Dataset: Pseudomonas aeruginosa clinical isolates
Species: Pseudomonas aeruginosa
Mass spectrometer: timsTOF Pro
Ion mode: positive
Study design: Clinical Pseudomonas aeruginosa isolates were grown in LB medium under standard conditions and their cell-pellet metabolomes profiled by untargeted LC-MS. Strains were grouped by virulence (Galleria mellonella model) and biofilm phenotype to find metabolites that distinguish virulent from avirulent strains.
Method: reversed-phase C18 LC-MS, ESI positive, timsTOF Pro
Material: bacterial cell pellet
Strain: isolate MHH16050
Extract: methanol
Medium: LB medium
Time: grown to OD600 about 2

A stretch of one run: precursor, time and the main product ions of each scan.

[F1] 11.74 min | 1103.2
70.7 / 100.0
120.3 / 12.3
127.3 / 17.7
136.2 / 38.8
155.1 / 43.3
183.0 / 31.2
212.9 / 36.5
216.9 / 26.9
232.9 / 12.1
1103.2 / 54.2

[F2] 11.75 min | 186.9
61.8 / 20.3
77.6 / 2.4
77.6 / 3.6
90.4 / 2.4
92.5 / 2.9
118.2 / 2.6
125.2 / 4.4
145.2 / 4.1
170.0 / 2.6
186.9 / 100.0

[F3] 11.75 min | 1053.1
70.7 / 27.3
244.9 / 100.0
373.4 / 17.2
586.5 / 22.3
642.7 / 15.3
837.1 / 16.6
858.8 / 18.8
943.3 / 22.8
943.9 / 18.5
1053.1 / 34.9

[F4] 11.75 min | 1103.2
70.7 / 61.1
72.7 / 14.5
136.2 / 27.6
155.1 / 94.0
183.0 / 46.3
212.9 / 100.0
216.9 / 10.2
244.9 / 9.9
283.9 / 17.3
1103.2 / 40.5

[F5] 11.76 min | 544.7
70.7 / 100.0
71.7 / 5.0
72.7 / 7.4
127.3 / 3.4
136.2 / 19.2
183.0 / 13.0
187.0 / 3.3
212.9 / 11.2
312.0 / 3.0
438.1 / 5.5

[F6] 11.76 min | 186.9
56.7 / 5.2
65.7 / 14.5
68.7 / 7.0
73.7 / 5.0
77.6 / 4.4
101.3 / 4.6
103.4 / 4.1
116.3 / 10.8
174.0 / 3.9
186.9 / 100.0

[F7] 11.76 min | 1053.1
70.7 / 15.6
244.9 / 100.0
373.4 / 22.5
409.8 / 17.6
456.4 / 16.8
586.5 / 22.8
837.1 / 41.8
838.2 / 29.0
943.9 / 15.3
1053.2 / 29.4

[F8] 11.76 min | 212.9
71.7 / 10.1
98.5 / 13.6
117.3 / 9.3
144.2 / 12.3
155.1 / 15.3
157.1 / 9.0
169.0 / 43.6
170.0 / 58.1
171.0 / 11.2
212.9 / 100.0

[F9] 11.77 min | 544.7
70.7 / 100.0
72.7 / 7.8
120.3 / 3.9
127.3 / 6.2
136.2 / 16.0
155.1 / 10.8
183.0 / 11.2
212.9 / 15.1
283.9 / 5.7
438.1 / 4.4

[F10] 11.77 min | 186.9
61.8 / 19.1
62.7 / 3.7
77.6 / 5.0
89.5 / 4.2
101.3 / 4.2
111.4 / 3.6
116.3 / 3.4
130.2 / 3.3
143.1 / 3.8
186.9 / 100.0

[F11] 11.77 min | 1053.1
70.7 / 40.5
244.9 / 100.0
456.4 / 26.8
586.5 / 54.5
837.1 / 52.8
838.2 / 43.3
943.3 / 44.1
943.9 / 35.2
1050.1 / 26.8
1053.1 / 31.0

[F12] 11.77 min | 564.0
70.7 / 48.3
91.5 / 11.2
181.9 / 10.2
228.9 / 12.1
247.9 / 10.0
264.4 / 11.2
310.0 / 12.7
514.2 / 11.7
541.6 / 16.0
564.0 / 100.0

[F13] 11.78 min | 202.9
77.6 / 10.4
103.4 / 5.7
106.0 / 4.4
129.2 / 9.4
130.2 / 6.8
158.1 / 4.8
162.0 / 4.6
184.9 / 100.0
185.9 / 10.5
202.9 / 55.3

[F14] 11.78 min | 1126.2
70.7 / 25.0
87.6 / 17.7
232.9 / 17.7
238.9 / 25.7
344.2 / 17.7
359.3 / 31.2
471.5 / 18.4
527.4 / 17.4
606.9 / 17.0
1126.2 / 100.0

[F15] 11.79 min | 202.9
77.6 / 4.4
82.6 / 6.8
90.5 / 3.8
130.2 / 3.8
141.1 / 3.8
162.9 / 6.7
184.9 / 100.0
185.9 / 12.4
202.9 / 27.8
202.9 / 4.5

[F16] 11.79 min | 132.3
55.8 / 10.7
69.7 / 17.1
74.7 / 7.9
86.6 / 100.0
87.6 / 7.2
88.5 / 12.3
91.5 / 7.2

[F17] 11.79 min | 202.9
79.6 / 4.5
85.5 / 5.6
105.4 / 4.5
105.4 / 4.3
130.2 / 8.5
140.1 / 6.5
155.1 / 5.1
184.9 / 100.0
185.9 / 14.7
202.9 / 49.2

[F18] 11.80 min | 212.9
55.8 / 11.3
55.8 / 8.3
67.7 / 20.5
70.7 / 10.6
142.2 / 7.5
169.0 / 8.4
170.0 / 100.0
171.0 / 7.9
197.9 / 40.6
198.9 / 11.8

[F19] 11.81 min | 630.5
70.7 / 85.3
116.3 / 15.8
160.0 / 100.0
178.0 / 17.9
183.0 / 36.7
187.9 / 48.7
205.9 / 17.9
210.9 / 41.9
272.9 / 30.0
301.0 / 56.7

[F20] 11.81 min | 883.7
70.7 / 32.3
72.7 / 23.7
86.6 / 100.0
87.6 / 18.9
129.3 / 25.6
136.2 / 16.3
228.9 / 17.0
677.6 / 18.0
710.2 / 17.2
803.7 / 18.0

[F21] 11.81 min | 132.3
61.6 / 3.6
63.7 / 6.3
69.7 / 6.3
86.6 / 100.0
87.6 / 19.4
88.5 / 7.9
91.5 / 18.9
119.2 / 9.9

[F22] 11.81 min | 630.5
70.7 / 64.9
116.3 / 25.5
160.0 / 84.8
183.0 / 35.0
187.9 / 42.1
210.9 / 100.0
272.9 / 42.3
301.0 / 51.6
326.2 / 25.0
398.6 / 24.6

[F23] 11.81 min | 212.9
93.5 / 14.9
115.3 / 24.1
144.2 / 17.9
144.2 / 12.2
145.2 / 9.8
155.1 / 14.9
169.0 / 17.9
170.0 / 35.5
197.9 / 48.2
212.9 / 100.0

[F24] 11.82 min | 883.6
84.6 / 17.1
86.6 / 100.0
101.5 / 28.7
129.3 / 20.9
169.0 / 26.9
234.8 / 18.1
243.8 / 18.3
244.9 / 18.9
667.7 / 20.7
733.4 / 20.4

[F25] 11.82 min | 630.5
70.7 / 55.3
116.3 / 24.4
160.0 / 100.0
183.0 / 47.8
187.9 / 39.4
210.9 / 61.2
228.9 / 14.7
272.9 / 48.7
301.0 / 56.2
398.6 / 16.2

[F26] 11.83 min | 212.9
69.7 / 15.6
97.5 / 13.2
144.2 / 16.3
145.2 / 18.1
169.0 / 55.6
170.0 / 45.8
171.0 / 14.9
197.9 / 63.2
198.9 / 16.7
212.9 / 100.0

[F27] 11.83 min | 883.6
86.6 / 100.0
101.5 / 37.9
102.4 / 20.3
216.9 / 23.3
216.9 / 25.2
628.8 / 27.6
648.9 / 18.3
664.4 / 22.9
803.7 / 19.9
865.5 / 21.3

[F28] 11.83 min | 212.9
63.7 / 9.3
70.7 / 34.5
85.5 / 9.5
115.3 / 16.9
140.1 / 19.7
141.2 / 20.5
169.0 / 20.3
170.0 / 100.0
171.0 / 15.4
197.9 / 37.4

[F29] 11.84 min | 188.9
89.5 / 9.0
91.5 / 17.3
117.3 / 3.9
118.3 / 16.0
128.2 / 4.8
142.2 / 3.3
143.2 / 5.4
171.0 / 33.8
172.0 / 4.8
188.9 / 100.0

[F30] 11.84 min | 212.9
75.5 / 7.8
85.5 / 8.1
89.6 / 10.1
130.2 / 8.1
158.1 / 8.3
168.0 / 7.2
169.0 / 26.0
170.0 / 38.2
197.9 / 34.1
212.9 / 100.0

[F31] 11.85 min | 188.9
78.6 / 5.9
91.5 / 11.4
116.3 / 7.0
117.3 / 4.8
118.3 / 4.9
130.2 / 4.8
169.0 / 3.6
171.0 / 35.5
172.0 / 8.7
189.0 / 100.0

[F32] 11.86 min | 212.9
128.2 / 12.3
129.7 / 9.6
139.1 / 8.9
144.1 / 8.9
144.2 / 8.3
166.0 / 8.7
169.0 / 31.8
170.0 / 20.2
197.9 / 25.6
212.9 / 100.0

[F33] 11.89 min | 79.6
46.8 / 4.2
47.8 / 9.9
61.8 / 7.0
62.8 / 13.7
64.7 / 100.0
65.7 / 2.6
65.7 / 2.3
66.2 / 5.6
79.6 / 66.9
79.6 / 2.1

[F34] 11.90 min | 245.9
59.8 / 18.8
69.7 / 16.1
81.6 / 24.5
87.5 / 22.6
88.5 / 16.8
101.4 / 15.5
142.2 / 100.0
200.0 / 48.6
228.9 / 22.1
245.9 / 23.6

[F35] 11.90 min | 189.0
91.5 / 22.6
115.3 / 11.0
117.3 / 14.1
118.3 / 23.6
130.2 / 13.2
143.2 / 18.1
169.0 / 15.0
171.0 / 53.2
172.0 / 12.9
188.9 / 100.0

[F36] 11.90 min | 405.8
70.7 / 100.0
72.7 / 23.3
86.6 / 20.9
116.3 / 21.1
130.2 / 21.7
130.2 / 32.1
131.2 / 21.1
132.2 / 20.3
211.0 / 23.3
222.9 / 34.8

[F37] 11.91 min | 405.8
70.7 / 100.0
71.7 / 12.8
72.7 / 10.1
98.5 / 8.3
130.2 / 10.0
130.2 / 13.1
147.1 / 20.2
210.9 / 8.0
222.9 / 11.4
228.9 / 9.3

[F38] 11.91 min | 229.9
117.3 / 10.7
120.3 / 18.6
128.3 / 7.1
130.2 / 11.9
158.0 / 9.9
159.1 / 30.5
172.0 / 9.9
192.9 / 8.3
213.8 / 13.1
229.9 / 100.0

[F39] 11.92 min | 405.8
70.7 / 100.0
82.6 / 10.5
98.5 / 15.0
130.2 / 20.9
131.2 / 8.7
147.1 / 12.3
158.1 / 10.5
222.9 / 9.8
238.9 / 12.9
242.9 / 16.5

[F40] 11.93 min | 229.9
69.7 / 3.4
77.6 / 3.3
82.5 / 3.0
104.4 / 2.7
111.4 / 3.3
130.2 / 13.4
145.1 / 4.1
159.1 / 23.0
172.0 / 5.7
229.9 / 100.0

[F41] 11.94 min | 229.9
70.7 / 1.6
77.6 / 1.6
86.6 / 1.6
118.3 / 1.8
120.3 / 1.9
130.2 / 7.8
159.1 / 24.6
160.0 / 3.2
172.0 / 6.3
229.9 / 100.0

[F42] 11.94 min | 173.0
63.7 / 6.1
91.5 / 7.9
95.5 / 8.5
106.4 / 11.3
117.3 / 16.5
128.2 / 10.2
131.2 / 5.8
144.1 / 8.2
157.1 / 7.5
173.0 / 100.0

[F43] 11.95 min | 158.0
65.7 / 16.1
73.6 / 81.5
75.5 / 21.3
79.6 / 14.6
79.6 / 16.1
91.0 / 17.7
91.5 / 16.1
107.3 / 26.8
117.2 / 100.0
142.1 / 16.9

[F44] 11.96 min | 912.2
81.5 / 19.2
86.6 / 100.0
120.3 / 36.6
136.2 / 32.1
191.0 / 24.9
296.0 / 17.4
720.0 / 21.1
746.4 / 31.7
779.4 / 20.4
910.6 / 17.7

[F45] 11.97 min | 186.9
61.8 / 12.2
62.7 / 2.5
89.5 / 2.8
90.4 / 2.1
90.5 / 2.6
100.5 / 2.6
104.4 / 3.1
117.3 / 2.1
146.0 / 3.0
186.9 / 100.0

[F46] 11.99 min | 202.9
75.6 / 6.8
78.6 / 6.0
86.6 / 6.6
130.2 / 20.3
130.2 / 10.2
148.0 / 7.7
155.1 / 5.7
184.9 / 100.0
185.9 / 15.6
202.9 / 36.8

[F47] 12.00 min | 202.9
67.7 / 8.8
77.6 / 9.3
105.4 / 11.1
116.3 / 9.0
126.7 / 12.0
130.2 / 13.4
145.1 / 11.1
158.1 / 10.7
184.9 / 100.0
202.9 / 38.0

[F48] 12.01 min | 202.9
115.3 / 9.5
125.2 / 6.4
125.3 / 4.7
130.2 / 4.9
167.0 / 6.0
183.9 / 5.5
184.9 / 100.0
185.9 / 14.0
197.4 / 6.3
202.9 / 65.8

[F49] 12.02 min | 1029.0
86.6 / 100.0
120.3 / 38.7
203.9 / 43.7
242.9 / 28.0
1027.1 / 30.3
1028.9 / 50.2
1029.0 / 56.7
1029.2 / 42.9
1029.3 / 36.8
1029.4 / 63.2

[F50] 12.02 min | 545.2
70.7 / 100.0
72.7 / 14.8
120.3 / 10.2
127.3 / 16.1
136.2 / 23.5
183.0 / 8.4
185.0 / 8.1
210.9 / 8.0
212.9 / 17.0
216.9 / 7.4

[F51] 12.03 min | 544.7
70.7 / 100.0
120.3 / 9.5
136.2 / 15.6
146.2 / 10.6
183.0 / 22.1
185.0 / 9.9
212.9 / 33.9
213.9 / 9.3
312.0 / 10.6
476.6 / 13.1

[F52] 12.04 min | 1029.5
84.6 / 27.1
86.6 / 100.0
120.3 / 37.1
169.1 / 22.8
185.0 / 22.8
191.0 / 42.6
214.9 / 33.3
317.1 / 24.9
1029.4 / 24.7
1029.7 / 20.6

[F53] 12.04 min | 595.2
70.7 / 100.0
72.7 / 14.8
86.6 / 41.0
153.2 / 11.7
155.1 / 26.2
214.9 / 10.4
245.9 / 10.9
276.4 / 12.6
404.8 / 13.7
507.6 / 10.9

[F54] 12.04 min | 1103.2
70.7 / 100.0
86.6 / 18.9
120.3 / 29.2
155.1 / 17.9
183.0 / 15.5
196.9 / 14.1
212.9 / 32.6
216.9 / 28.2
344.2 / 17.9
1103.2 / 28.4

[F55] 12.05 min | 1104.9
70.7 / 42.6
337.2 / 57.8
344.2 / 67.2
345.2 / 37.9
539.7 / 40.6
858.8 / 39.5
939.7 / 40.6
995.3 / 38.7
1103.2 / 100.0
1104.9 / 58.2

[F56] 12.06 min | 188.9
89.5 / 6.4
91.5 / 5.3
106.4 / 3.5
115.3 / 3.3
116.3 / 3.9
118.3 / 8.6
128.2 / 4.0
171.0 / 24.6
172.0 / 3.5
189.0 / 100.0

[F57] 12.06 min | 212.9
59.8 / 10.5
86.6 / 18.1
116.3 / 13.6
118.3 / 14.2
169.0 / 31.2
170.0 / 72.0
170.0 / 9.1
171.0 / 12.2
197.9 / 64.3
212.9 / 100.0

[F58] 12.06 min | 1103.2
70.7 / 100.0
86.6 / 16.6
120.3 / 13.0
126.3 / 12.6
155.1 / 17.5
183.0 / 34.9
212.9 / 10.6
216.9 / 13.6
217.9 / 10.8
344.2 / 12.5

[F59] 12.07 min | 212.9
85.5 / 7.3
98.4 / 5.3
142.1 / 6.3
169.0 / 40.8
170.0 / 36.0
170.8 / 5.7
171.0 / 6.3
175.5 / 5.1
197.9 / 14.1
212.9 / 100.0

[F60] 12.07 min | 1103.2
70.7 / 100.0
98.5 / 14.5
120.3 / 42.1
155.1 / 63.2
194.9 / 19.6
212.9 / 32.1
216.9 / 16.8
244.9 / 15.5
586.5 / 21.1
1103.2 / 22.6

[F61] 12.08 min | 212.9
66.7 / 9.5
70.7 / 8.3
72.7 / 8.1
83.5 / 8.6
141.2 / 8.7
144.1 / 9.9
144.2 / 8.0
169.0 / 38.2
170.0 / 31.2
212.9 / 100.0

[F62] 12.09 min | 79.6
47.8 / 8.9
57.7 / 2.7
61.8 / 13.6
62.7 / 4.8
63.7 / 4.9
64.7 / 100.0
65.7 / 2.7
65.7 / 3.1
77.6 / 3.3
79.6 / 39.8

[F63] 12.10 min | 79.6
47.8 / 2.5
51.8 / 2.8
61.7 / 3.7
61.7 / 2.7
61.8 / 15.4
64.7 / 100.0
65.7 / 3.4
66.2 / 5.5
79.6 / 3.2
79.6 / 46.5

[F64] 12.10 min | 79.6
47.8 / 8.1
49.8 / 4.1
61.2 / 4.5
61.8 / 6.3
62.8 / 5.6
63.7 / 11.5
64.7 / 100.0
75.1 / 4.6
79.6 / 3.8
79.6 / 39.3

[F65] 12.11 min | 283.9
71.7 / 9.3
140.1 / 85.4
167.0 / 100.0
168.0 / 11.8
185.9 / 9.3
194.9 / 43.7
195.0 / 10.1
237.8 / 57.0
283.9 / 10.6
283.9 / 9.8

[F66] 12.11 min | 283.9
140.1 / 54.8
166.0 / 9.7
167.0 / 100.0
183.9 / 7.5
184.9 / 27.0
194.9 / 51.3
195.9 / 8.7
212.8 / 35.7
237.8 / 49.5
283.9 / 19.7

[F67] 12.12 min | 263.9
57.8 / 9.0
71.7 / 14.9
91.5 / 8.3
105.4 / 9.0
120.3 / 100.0
121.3 / 23.0
146.2 / 8.8
151.1 / 9.5
166.0 / 21.9
232.9 / 11.5

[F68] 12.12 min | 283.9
140.1 / 96.2
141.1 / 10.5
166.0 / 9.3
167.0 / 100.0
184.9 / 21.2
194.9 / 33.1
195.9 / 12.1
212.8 / 31.3
237.8 / 50.3
238.8 / 17.4

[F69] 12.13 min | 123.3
51.8 / 14.1
53.8 / 9.3
77.6 / 14.5
78.6 / 23.2
80.6 / 19.3
96.5 / 10.6
105.4 / 9.6
105.4 / 10.6
110.3 / 14.8
123.3 / 100.0

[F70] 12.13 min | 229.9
93.5 / 3.0
120.3 / 4.0
130.2 / 16.3
144.1 / 4.5
146.1 / 3.4
158.1 / 5.9
159.1 / 29.0
160.1 / 3.9
172.0 / 10.2
229.9 / 100.0

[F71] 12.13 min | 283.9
98.5 / 5.4
138.1 / 5.7
140.1 / 69.0
141.1 / 9.4
167.0 / 100.0
168.0 / 16.0
184.9 / 8.0
194.9 / 6.1
212.8 / 6.7
237.8 / 29.9

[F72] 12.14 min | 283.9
75.6 / 6.4
140.1 / 42.7
141.1 / 16.2
167.0 / 100.0
168.0 / 13.3
184.9 / 6.2
194.9 / 26.9
195.9 / 7.8
212.8 / 28.9
237.8 / 17.4

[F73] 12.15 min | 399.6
70.7 / 6.1
140.1 / 19.0
166.0 / 15.2
167.0 / 100.0
168.0 / 19.6
184.9 / 11.4
194.9 / 11.4
220.9 / 6.1
265.9 / 74.1
266.9 / 17.2

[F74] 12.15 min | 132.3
47.8 / 9.4
57.8 / 8.6
77.0 / 3.1
86.6 / 7.8
86.6 / 100.0
87.2 / 2.7
88.5 / 12.2
96.4 / 12.4
104.4 / 9.4
132.2 / 5.9

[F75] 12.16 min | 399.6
93.5 / 6.1
167.0 / 100.0
168.0 / 16.8
184.9 / 10.6
193.9 / 6.3
194.9 / 13.5
220.9 / 10.3
265.9 / 72.5
266.9 / 13.8
387.0 / 7.3

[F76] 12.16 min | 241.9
105.4 / 13.1
130.2 / 17.8
145.1 / 11.2
156.0 / 10.3
159.1 / 44.6
172.0 / 71.6
173.0 / 23.0
200.8 / 10.6
212.9 / 10.6
241.9 / 100.0

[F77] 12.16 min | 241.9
68.7 / 16.2
71.7 / 14.6
86.6 / 17.9
131.2 / 17.9
131.2 / 13.2
144.2 / 11.9
159.1 / 24.5
172.0 / 100.0
184.9 / 12.2
241.9 / 80.1

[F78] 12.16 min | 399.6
70.7 / 6.8
167.0 / 65.6
168.0 / 11.9
182.0 / 6.1
184.9 / 11.0
194.9 / 5.6
242.9 / 6.0
265.9 / 100.0
266.9 / 14.4
293.9 / 10.6

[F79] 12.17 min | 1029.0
86.6 / 100.0
101.5 / 29.3
129.3 / 27.2
186.9 / 29.3
208.9 / 17.2
218.9 / 29.0
478.7 / 18.9
500.0 / 17.7
945.3 / 17.2
1029.1 / 26.0

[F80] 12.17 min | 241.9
91.5 / 7.7
121.3 / 3.8
130.2 / 13.1
144.2 / 13.6
159.1 / 26.9
172.0 / 69.4
173.0 / 18.3
185.9 / 6.4
199.9 / 8.8
241.9 / 100.0

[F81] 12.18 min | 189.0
62.7 / 2.9
122.2 / 3.6
130.2 / 3.1
143.2 / 12.4
147.7 / 3.7
158.1 / 3.0
169.0 / 4.4
171.0 / 21.0
182.0 / 3.7
189.0 / 100.0

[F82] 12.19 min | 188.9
89.5 / 5.8
91.5 / 4.2
91.5 / 9.3
118.3 / 21.1
130.2 / 4.4
143.2 / 4.6
155.1 / 4.0
171.0 / 20.6
172.0 / 4.6
189.0 / 100.0

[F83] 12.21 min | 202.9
77.6 / 8.5
92.5 / 9.0
103.4 / 10.1
117.3 / 8.2
130.2 / 16.5
142.2 / 12.9
155.1 / 9.9
184.9 / 100.0
185.9 / 30.1
202.9 / 26.6

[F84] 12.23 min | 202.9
82.6 / 12.1
82.6 / 6.6
85.5 / 15.3
90.5 / 8.5
106.4 / 6.8
118.3 / 8.8
175.0 / 7.6
184.9 / 100.0
185.9 / 27.8
202.9 / 66.4

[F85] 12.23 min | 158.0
61.7 / 10.0
73.6 / 33.9
77.1 / 13.9
91.5 / 10.6
101.3 / 16.1
105.4 / 11.1
107.3 / 14.2
117.2 / 100.0
129.1 / 10.3
140.1 / 9.7

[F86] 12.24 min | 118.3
55.8 / 18.8
56.7 / 5.2
56.8 / 11.0
57.8 / 43.0
72.7 / 100.0
111.3 / 13.9

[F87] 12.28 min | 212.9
85.5 / 5.8
98.4 / 6.7
143.2 / 6.1
155.1 / 7.5
169.0 / 25.2
170.0 / 19.0
171.0 / 9.2
197.9 / 17.6
198.9 / 7.0
212.9 / 100.0

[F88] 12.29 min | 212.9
70.7 / 10.3
77.5 / 11.6
93.5 / 10.3
140.2 / 15.6
144.2 / 9.8
167.0 / 9.5
169.0 / 86.8
169.1 / 10.3
197.9 / 48.6
212.9 / 100.0

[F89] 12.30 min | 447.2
93.5 / 90.8
100.5 / 53.9
103.4 / 84.4
121.3 / 30.2
131.2 / 38.0
167.0 / 100.0
285.9 / 38.7
303.9 / 63.6
321.0 / 91.7
347.1 / 42.6

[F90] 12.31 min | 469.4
72.7 / 11.0
98.4 / 9.4
125.3 / 12.1
135.1 / 8.8
162.0 / 8.3
309.1 / 9.1
343.1 / 100.0
344.1 / 18.2
369.3 / 71.1
370.3 / 14.6

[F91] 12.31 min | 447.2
93.5 / 50.2
100.5 / 69.2
103.4 / 39.9
120.3 / 18.8
131.2 / 27.9
167.0 / 100.0
285.9 / 31.9
303.9 / 55.5
321.0 / 98.8
347.1 / 21.5

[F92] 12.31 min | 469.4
69.7 / 3.9
91.5 / 4.8
140.1 / 5.5
343.1 / 78.1
344.1 / 7.1
345.1 / 7.7
369.3 / 100.0
370.3 / 16.8
371.3 / 5.1
469.4 / 9.4

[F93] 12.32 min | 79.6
45.9 / 3.4
46.8 / 8.3
47.8 / 8.6
49.8 / 6.8
61.8 / 20.1
62.8 / 18.1
63.7 / 8.3
64.7 / 100.0
66.4 / 2.5
79.6 / 12.3

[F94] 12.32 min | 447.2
93.5 / 55.3
100.5 / 51.2
103.4 / 43.8
120.3 / 17.5
131.2 / 28.4
167.0 / 100.0
285.9 / 42.9
303.9 / 54.7
321.0 / 98.1
347.1 / 20.9

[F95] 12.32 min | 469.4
70.7 / 4.9
343.1 / 77.7
344.1 / 17.8
345.1 / 2.0
369.3 / 100.0
369.3 / 3.1
370.3 / 18.5
371.3 / 4.8
469.4 / 9.4

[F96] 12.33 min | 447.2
93.5 / 37.0
100.5 / 60.4
103.4 / 27.3
120.3 / 14.6
131.2 / 22.1
167.0 / 93.6
285.9 / 32.5
303.9 / 46.2
321.0 / 100.0
347.1 / 19.1

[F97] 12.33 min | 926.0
70.7 / 2.3
343.1 / 15.2
344.1 / 3.0
369.3 / 58.7
370.3 / 8.2
371.3 / 3.3
469.4 / 100.0
470.5 / 28.5
471.5 / 7.3
491.7 / 2.5

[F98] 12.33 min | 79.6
47.8 / 4.0
48.8 / 5.2
49.8 / 6.1
61.8 / 11.2
62.8 / 9.2
63.7 / 8.1
64.7 / 100.0
79.6 / 4.3
79.6 / 47.9

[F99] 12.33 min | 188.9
78.6 / 5.4
91.5 / 19.6
117.3 / 9.0
118.3 / 38.1
143.2 / 13.1
145.1 / 5.7
146.1 / 6.1
169.0 / 7.6
171.0 / 28.6
188.9 / 100.0

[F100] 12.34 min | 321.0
52.8 / 11.0
93.5 / 25.2
103.4 / 17.3
105.4 / 14.9
120.3 / 18.9
131.2 / 61.1
150.1 / 22.8
167.0 / 100.0
168.0 / 25.9
285.9 / 10.8
